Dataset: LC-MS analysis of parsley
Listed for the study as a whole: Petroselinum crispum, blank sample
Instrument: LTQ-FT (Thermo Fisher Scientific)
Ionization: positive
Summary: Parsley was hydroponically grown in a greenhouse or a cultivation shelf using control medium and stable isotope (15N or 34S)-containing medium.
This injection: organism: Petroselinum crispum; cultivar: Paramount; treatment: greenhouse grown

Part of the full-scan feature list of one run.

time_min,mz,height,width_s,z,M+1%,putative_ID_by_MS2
36.56,507.2084,2.1e4,131,-,-,
36.83,611.1605,2.4e6,46,-,-,C27H31O16+
36.83,478.2280,3.5e5,78,-,-,
36.83,509.2221,3.3e4,138,-,-,
37.07,344.1337,3.7e6,60,-,-,C15H22NO8+
37.07,485.2229,6.8e5,78,1,19,
37.07,474.1923,6.7e4,64,-,-,
37.33,641.1710,4.6e6,62,1,30,Isorhamnetin-3;7-di-O-glucoside; C28H32O17 [M+H]+
37.63,595.1655,6.9e6,47,-,-,C27H31O15+
37.63,450.1969,3.6e5,60,-,-,
37.63,433.1705,1.9e5,47,-,-,
37.63,207.1593,1.1e4,251,-,-,
37.86,480.2438,8.6e5,60,1,24,
37.86,344.2277,4.3e5,60,-,-,
37.86,283.1540,8.7e4,60,-,-,
37.86,536.2002,7.3e4,138,-,-,
37.86,445.2058,6.0e4,76,-,-,
38.10,538.2858,6.7e5,58,-,-,
38.10,295.1024,1.7e5,58,-,-,
38.10,381.0435,2.5e4,137,-,-,
38.10,409.2688,2.4e4,106,-,-,
38.33,697.1605,3.1e6,60,1,33,C30H33O19+
38.33,482.2595,4.3e5,46,-,-,
38.60,344.1338,5.5e5,49,-,-,
38.60,458.2597,3.2e5,49,-,-,
38.60,309.1906,1.5e5,62,-,-,
38.60,313.1650,2.4e4,77,-,-,
38.86,521.2016,7.6e5,62,-,-,
38.86,556.2389,3.8e5,49,-,-,
38.86,441.2331,3.0e5,62,-,-,
38.86,452.2130,2.6e5,120,-,-,
38.86,406.2433,2.1e5,91,1,17,
38.86,348.2013,1.3e5,62,-,-,
39.15,595.1656,1.3e5,80,-,-,
39.15,382.2071,1.0e5,62,-,-,
39.15,484.2764,5.4e4,62,-,-,
39.37,333.1906,4.2e5,80,-,-,
39.63,387.2012,2.8e6,62,1,21,
39.63,697.1604,2.6e6,62,1,33,
39.63,404.2279,1.9e5,95,-,-,
39.63,496.2387,7.3e4,95,-,-,
39.63,339.0922,6.2e4,157,-,-,
39.93,483.1941,3.3e4,66,-,-,
40.19,524.2335,2.9e5,82,-,-,
40.19,172.1697,1.2e4,381,-,-,
40.46,499.2372,9.2e4,114,-,-,
40.73,521.2024,2.4e5,99,-,-,
41.02,783.1612,8.5e5,66,1,36,
41.02,389.2172,7.9e5,66,1,21,
41.02,363.1648,7.4e5,66,-,-,
41.02,432.1862,3.6e5,96,-,-,
41.02,348.2015,7.7e4,142,-,-,
41.02,715.3793,2.6e4,110,-,-,
41.02,392.2879,1.4e4,128,-,-,
41.27,465.2330,2.9e5,141,1,22,
41.27,528.2662,9.0e4,64,-,-,
41.57,434.2021,8.5e5,47,-,-,
41.57,440.2540,4.6e5,63,-,-,
41.57,413.1075,4.2e5,64,-,-,
41.57,430.1339,3.8e5,64,-,-,
41.57,340.1025,2.2e5,80,-,-,
41.57,450.1964,7.4e4,77,-,-,
41.57,184.0895,1.3e4,130,-,-,
41.79,432.2256,1.5e6,95,-,-,
41.79,480.2437,1.3e6,62,1,22,
41.79,385.1854,1.2e5,76,-,-,
41.79,295.1023,1.1e5,77,-,-,
41.79,265.1435,3.7e4,154,-,-,
42.06,412.2171,1.5e5,76,-,-,
42.06,347.1700,1.2e5,59,-,-,
42.06,538.2859,6.8e4,110,-,-,
42.30,482.2594,8.0e5,63,-,-,
42.30,447.2222,1.2e5,59,-,-,
42.30,350.2176,1.1e5,63,-,-,
42.30,547.2398,8.1e4,77,-,-,
42.30,399.1651,6.6e4,77,-,-,
42.56,344.1334,2.1e6,77,-,-,C15H22NO8+
42.56,436.2178,5.5e5,105,-,-,
42.56,389.2168,8.8e4,61,-,-,
42.56,455.2488,8.2e4,91,-,-,
42.84,476.2518,3.2e6,91,-,-,
42.84,612.2502,6.2e4,123,-,-,
42.84,492.2426,6.0e4,155,-,-,
43.07,506.2989,4.8e6,93,-,-,
43.07,430.1342,6.4e5,90,-,-,
43.07,364.1970,4.7e4,136,-,-,
43.07,313.1653,2.4e4,247,-,-,
43.32,484.2750,2.7e5,93,-,-,
43.32,456.1797,1.4e5,59,-,-,
43.32,283.1536,9.4e4,77,-,-,
43.32,445.2069,8.8e4,154,-,-,
43.62,608.2183,5.6e5,59,-,-,
43.62,643.3161,2.3e5,77,-,-,
43.62,610.2318,1.6e5,46,-,-,
43.62,537.3261,8.1e4,90,-,-,
43.62,861.4317,7.6e4,61,-,-,
43.62,341.1382,6.5e4,93,-,-,
43.62,271.0600,3.1e4,136,-,-,
43.62,554.3547,2.0e4,124,-,-,
43.84,550.3250,4.0e6,43,-,-,
43.84,472.1522,1.5e5,45,-,-,
43.84,425.0923,7.7e4,139,-,-,
43.84,859.4214,4.4e4,94,-,-,
44.06,467.2251,2.7e5,60,-,-,
44.06,475.2166,7.9e4,109,-,-,
44.06,473.2031,7.8e4,88,-,-,
44.34,503.2488,6.1e5,94,-,-,
44.34,434.2014,3.0e5,94,-,-,
44.34,371.2069,2.9e5,62,-,-,
44.34,467.2843,2.8e5,76,-,-,
44.34,399.1639,6.8e4,78,-,-,
44.62,581.1501,5.1e5,88,-,-,
44.62,539.3423,6.7e4,170,-,-,
44.62,612.1640,4.3e4,124,-,-,
44.88,490.3220,3.6e6,80,-,-,
44.88,436.2177,4.6e5,46,1,20,
44.88,392.2866,2.0e4,217,-,-,
45.09,465.2325,1.8e5,63,1,22,
45.09,699.3801,9.9e4,110,-,-,
45.09,287.2211,2.6e4,183,-,-,
45.39,348.2016,1.5e5,110,-,-,
45.68,488.1765,2.6e6,74,-,-,
45.68,433.1704,9.5e5,82,-,-,
45.68,450.1968,5.3e5,62,-,-,
45.68,667.1505,4.9e5,82,-,-,
45.68,497.1140,2.9e5,94,-,-,
45.68,467.2847,2.2e5,96,-,-,
45.68,249.0603,1.8e5,62,-,-,
45.68,432.1876,1.7e4,124,-,-,
45.93,307.1022,1.5e6,62,-,-,C12H19O9+
45.93,526.1915,9.7e4,73,-,-,
45.93,613.8889,6.6e4,61,-,-,
45.93,522.2939,5.0e4,90,-,-,
45.93,442.0027,3.8e4,61,-,-,
46.12,565.1548,2.6e7,61,1,29,C26H29O14+
46.45,578.3748,1.6e6,58,-,-,
46.69,476.2882,5.7e6,73,-,-,
46.69,1159.3173,4.4e5,43,1,59,
46.90,667.1501,2.2e6,58,-,-,C29H31O18+
46.90,697.1615,3.6e5,43,-,-,C30H33O19+
47.18,595.1657,1.2e7,72,1,30,C27H31O15+
47.41,339.0913,1.0e5,75,-,-,
47.41,635.2723,6.5e4,72,-,-,
47.94,564.3406,5.5e6,56,-,-,
47.94,433.1127,2.8e6,68,-,-,
47.94,434.2021,3.3e5,43,-,-,
48.34,651.1543,6.8e7,40,1,32,
48.34,650.8811,1.2e5,40,-,-,
48.55,608.3678,3.5e6,66,-,-,
48.55,1301.3093,1.5e6,66,-,-,
48.55,490.1919,4.5e5,40,-,-,
48.55,523.3460,1.2e5,66,-,-,
48.55,462.2333,1.2e5,93,-,-,
48.79,598.2295,3.8e5,52,-,-,
49.04,1331.3188,4.5e5,42,1,55,
49.04,399.1654,1.4e5,107,-,-,
49.04,435.2057,9.2e4,107,-,-,
49.20,681.1655,2.2e7,68,1,34,C30H33O18+
49.20,652.3939,4.9e6,42,-,-,
49.20,1362.3312,9.5e5,65,-,-,
49.20,457.2078,2.5e5,51,-,-,
49.20,681.4267,7.5e4,51,-,-,
49.49,446.1656,1.8e6,43,-,-,C19H28NO11+
49.49,523.3479,1.3e5,52,-,-,
49.49,464.2496,9.8e4,52,-,-,
49.49,681.0291,6.8e4,68,-,-,
49.64,696.4199,3.1e6,55,1,37,
49.91,738.1594,3.2e6,46,-,-,
49.91,425.0930,7.6e4,142,-,-,
49.91,677.2805,7.2e4,46,-,-,
50.12,740.4463,1.7e6,60,-,-,
50.40,462.2333,1.6e5,90,-,-,
50.63,519.1126,1.4e7,65,1,28,
50.63,767.1662,5.1e5,60,1,37,
50.63,436.2178,9.9e4,65,-,-,
50.63,409.2765,2.7e4,146,-,-,
50.91,565.1553,3.0e5,96,-,-,C26H29O14+
50.91,559.1451,5.6e4,185,-,-,
51.21,654.2962,2.0e5,130,-,-,
51.41,549.1238,6.9e6,66,-,-,
51.41,677.2820,3.6e5,48,-,-,
51.41,1199.2754,9.0e4,83,-,-,
51.41,596.2552,7.4e4,96,-,-,
51.41,301.0691,1.4e4,226,-,-,
52.01,476.1760,2.3e5,99,-,-,
52.01,787.2055,3.6e4,68,-,-,
52.29,751.2079,2.8e6,48,1,37,
52.29,693.1659,9.8e5,48,-,-,
52.29,466.2645,9.3e5,66,-,-,
52.29,442.2646,1.4e5,84,-,-,
52.29,295.1025,5.3e4,133,-,-,
52.55,695.1817,2.6e6,84,-,-,C31H35O18+
52.55,449.2376,4.1e4,84,-,-,
52.81,680.4424,8.1e4,68,-,-,
53.11,392.2860,1.7e4,215,-,-,
53.42,1100.1040,5.9e4,74,-,-,
53.42,566.1556,1.3e4,183,-,-,
53.72,224.1856,1.1e5,76,-,-,
54.04,805.2196,4.1e4,77,-,-,
54.37,865.3459,4.3e4,93,-,-,
